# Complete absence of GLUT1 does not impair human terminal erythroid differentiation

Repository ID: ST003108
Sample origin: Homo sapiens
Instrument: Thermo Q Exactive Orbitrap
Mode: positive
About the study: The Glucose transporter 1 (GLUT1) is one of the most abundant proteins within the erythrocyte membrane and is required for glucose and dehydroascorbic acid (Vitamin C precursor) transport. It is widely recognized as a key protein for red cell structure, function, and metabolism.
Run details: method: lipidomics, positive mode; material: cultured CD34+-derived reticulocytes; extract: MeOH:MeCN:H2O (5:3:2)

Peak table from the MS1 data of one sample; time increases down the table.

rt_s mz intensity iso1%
17 582.8668 6.2e5 -
17 284.0091 6.2e5 -
17 441.0023 6.2e5 -
17 673.3403 6.0e5 -
17 307.0452 5.9e5 -
17 603.0113 5.8e5 -
17 717.3660 5.6e5 -
17 344.9277 5.0e5 -
17 134.0188 4.9e5 -
17 505.0345 4.8e5 -
17 254.8363 4.5e5 -
17 135.9771 4.4e5 -
17 280.8971 4.2e5 -
17 538.9795 3.7e5 -
17 222.9880 3.6e5 -
17 523.0057 3.6e5 -
17 284.1367 3.4e5 -
17 149.9927 3.1e5 -
17 166.9507 2.2e5 -
18 268.9982 2.5e7 7
18 448.9782 9.6e6 10
18 292.8756 6.1e6 -
18 546.9553 5.8e6 -
18 530.9814 5.4e6 15
18 433.0043 4.9e6 14
18 480.9262 4.1e6 11
18 463.0497 3.6e6 -
18 562.9291 3.6e6 -
18 294.8732 3.1e6 -
18 351.0013 2.8e6 -
18 515.0075 2.8e6 12
18 440.9078 2.7e6 -
18 522.9110 2.6e6 -
18 397.0207 2.6e6 -
18 628.9581 2.6e6 -
18 424.9337 2.4e6 -
18 612.9842 2.3e6 -
18 479.0238 2.2e6 -
18 538.8849 2.1e6 -
18 506.9372 2.0e6 -
